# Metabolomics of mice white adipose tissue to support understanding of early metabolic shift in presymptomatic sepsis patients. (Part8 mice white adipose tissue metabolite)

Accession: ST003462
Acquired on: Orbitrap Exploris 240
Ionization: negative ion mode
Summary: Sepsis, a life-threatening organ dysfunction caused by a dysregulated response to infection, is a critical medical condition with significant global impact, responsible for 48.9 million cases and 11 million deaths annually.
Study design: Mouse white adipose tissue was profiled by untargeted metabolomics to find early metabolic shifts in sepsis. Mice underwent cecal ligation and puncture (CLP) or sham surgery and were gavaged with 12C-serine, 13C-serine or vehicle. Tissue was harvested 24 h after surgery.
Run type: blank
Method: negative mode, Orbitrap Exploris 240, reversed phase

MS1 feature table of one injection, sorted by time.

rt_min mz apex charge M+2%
13.76 118.993 4.4e4 - -
13.76 778.711 4.1e4 - -
13.76 125.870 3.0e4 - -
13.76 130.940 3.0e4 - -
13.76 214.880 3.0e4 - -
13.76 209.928 2.9e4 - -
13.77 384.874 5.1e4 - -
13.77 238.858 4.4e4 - -
13.77 393.894 4.3e4 - -
13.77 617.768 3.8e4 - -
13.77 477.778 3.8e4 - -
13.77 525.772 3.4e4 - -
13.77 159.008 2.8e4 - -
13.77 116.907 2.6e4 - -
13.78 522.776 5.1e4 - -
13.78 418.846 3.5e4 - -
13.78 517.779 3.4e4 - -
13.78 550.799 3.4e4 - -
13.80 294.880 3.8e4 - -
13.80 404.954 3.3e4 - -
13.81 593.796 6.4e4 - -
13.81 251.938 4.7e4 - -
13.81 474.781 4.6e4 - -
13.81 544.819 4.5e4 - -
13.81 236.920 3.8e4 - -
13.81 488.779 3.5e4 - -
13.81 809.699 3.4e4 - -
13.81 790.697 3.2e4 - -
13.81 321.872 2.9e4 - -
13.81 231.924 2.9e4 - -
13.81 86.947 2.8e4 - -
13.82 126.881 1.1e5 - -
13.82 325.907 3.8e4 - -
13.82 318.798 3.6e4 - -
13.82 178.961 3.4e4 - -
13.82 290.890 3.2e4 - -
13.82 127.867 2.9e4 - -
13.82 306.859 2.6e4 - -
13.83 511.828 6.7e4 - -
13.83 171.947 3.3e4 - -
13.83 451.808 3.3e4 - -
13.83 367.877 2.9e4 - -
13.83 328.891 2.6e4 - -
13.83 222.841 2.6e4 - -
13.83 257.906 2.5e4 - -
13.84 209.919 4.3e4 - -
13.84 342.825 3.7e4 - -
13.84 748.724 3.1e4 - -
13.84 134.988 2.9e4 - -
13.84 340.203 2.7e4 - -
13.85 212.921 5.8e4 - -
13.85 235.827 5.0e4 - -
13.85 365.884 4.3e4 - -
13.85 576.863 3.5e4 - -
13.85 187.873 3.5e4 - -
13.85 173.876 3.4e4 - -
13.85 418.846 3.2e4 - -
13.85 128.871 3.1e4 - -
13.85 159.947 3.0e4 - -
13.85 165.894 2.9e4 - -
13.85 414.851 2.7e4 - -
13.86 270.971 4.4e4 - -
13.86 678.797 3.6e4 - -
13.86 327.831 3.5e4 - -
13.86 221.842 3.0e4 - -
13.87 337.876 3.3e4 - -
13.87 156.895 3.2e4 - -
13.87 220.945 2.9e4 - -
13.87 417.849 2.8e4 - -
13.87 782.660 2.5e4 - -
13.88 319.890 4.5e4 - -
13.88 527.808 3.0e4 - -
13.88 261.881 2.9e4 - -
13.89 654.806 4.7e4 - -
13.89 330.899 3.8e4 - -
13.89 539.826 3.7e4 - -
13.89 178.904 3.5e4 - -
13.90 426.103 3.4e4 - -
13.90 195.904 2.9e4 - -
13.90 651.732 2.8e4 - -
13.92 462.878 7.0e4 - -
13.92 302.874 4.4e4 - -
13.92 454.135 4.0e4 - -
13.92 157.863 3.3e4 - -
13.92 171.947 3.1e4 - -
13.92 166.921 2.6e4 - -
13.93 463.890 4.3e4 - -
13.93 598.855 4.0e4 - -
13.93 535.807 3.6e4 - -
13.93 556.720 3.6e4 - -
13.93 208.977 3.3e4 - -
13.93 217.859 3.0e4 - -
13.93 132.960 2.8e4 - -
13.94 251.938 4.1e4 - -
13.94 860.677 3.4e4 - -
13.94 557.871 3.2e4 - -
13.94 135.895 3.1e4 - -
13.95 271.874 4.0e4 - -
13.95 206.966 3.2e4 - -
13.95 602.765 3.1e4 - -
13.95 148.939 3.1e4 - -
13.95 290.890 3.1e4 - -
13.95 324.908 3.0e4 - -
13.95 617.767 3.0e4 - -
13.95 591.763 2.7e4 - -
13.96 154.974 4.5e4 - -
13.96 256.868 3.9e4 - -
13.96 402.851 3.3e4 - -
13.96 538.827 3.2e4 - -
13.96 541.824 3.1e4 - -
13.97 690.749 3.9e4 - -
13.97 344.864 3.1e4 - -
13.98 349.867 6.3e4 - -
13.98 224.909 3.5e4 - -
13.98 355.849 3.2e4 - -
13.98 624.707 3.1e4 - -
13.98 321.872 2.8e4 - -
13.99 576.860 3.1e4 - -
13.99 422.153 2.9e4 - -
13.99 305.910 2.6e4 - -
14.00 157.863 4.7e4 - -
14.00 262.858 4.3e4 - -
14.01 142.929 4.2e4 - -
14.01 174.952 3.0e4 - -
14.01 191.946 2.8e4 - -
14.03 455.787 2.9e4 - -
14.03 608.735 2.8e4 - -
14.03 130.984 2.7e4 - -
14.04 754.740 5.3e4 - -
14.04 418.846 3.3e4 - -
14.04 318.891 2.6e4 - -
14.05 284.878 3.3e4 - -
14.05 237.959 3.1e4 - -
14.05 398.887 3.0e4 - -
14.05 488.808 2.8e4 - -
14.05 138.899 2.8e4 - -
14.06 349.867 5.0e4 - -
14.06 384.936 3.6e4 - -
14.06 168.836 3.5e4 - -
14.06 388.890 2.7e4 - -
14.06 324.908 2.6e4 - -
14.07 790.695 3.4e4 - -
14.07 276.896 3.2e4 - -
14.07 539.825 2.8e4 - -
14.08 257.920 4.1e4 - -
14.08 146.884 3.6e4 - -
14.08 507.876 3.5e4 - -
14.08 576.863 3.3e4 - -
14.08 319.890 3.2e4 - -
14.09 203.074 3.4e4 - -
14.09 318.798 3.2e4 - -
14.10 147.939 3.6e4 - -
14.10 278.890 3.5e4 - -
14.10 328.891 2.6e4 - -
14.11 199.851 5.4e4 - -
14.11 218.952 4.5e4 - -
14.11 244.884 4.2e4 - -
14.11 306.925 4.1e4 - -
14.11 225.799 3.9e4 - -
14.11 218.868 3.9e4 - -
14.11 602.766 3.7e4 - -
14.11 119.033 3.6e4 - -
14.11 259.872 3.6e4 - -
14.11 385.164 3.4e4 - -
14.11 127.867 3.1e4 - -
14.11 174.952 2.9e4 - -
14.11 165.894 2.7e4 - -
14.11 159.947 2.6e4 - -
14.12 557.871 3.3e4 - -
14.12 325.907 3.2e4 - -
14.12 661.784 2.7e4 - -
14.12 500.785 2.7e4 - -
14.14 89.941 4.1e4 - -
14.14 86.947 3.5e4 - -
14.14 187.873 3.4e4 - -
14.14 579.813 3.2e4 - -
14.14 343.893 3.1e4 - -
14.15 538.801 3.5e4 - -
14.15 236.879 3.4e4 - -
14.15 367.877 2.8e4 - -
14.15 231.939 2.5e4 - -
14.16 147.935 4.0e4 - -
14.16 860.678 3.8e4 - -
14.16 250.884 3.5e4 - -
14.16 320.833 3.2e4 - -
14.16 168.836 3.1e4 - -
14.16 186.113 3.0e4 - -
14.16 221.842 2.7e4 - -
14.17 362.941 4.6e4 - -
14.17 480.811 3.9e4 - -
14.17 556.720 3.0e4 - -
14.17 193.997 2.8e4 - -
14.17 117.000 2.7e4 - -
14.18 271.874 5.2e4 - -
14.18 527.808 3.7e4 - -
14.19 451.808 4.0e4 - -
14.19 561.866 3.9e4 - -
14.19 327.831 3.8e4 - -
14.19 404.955 2.8e4 - -
14.19 292.883 2.7e4 - -
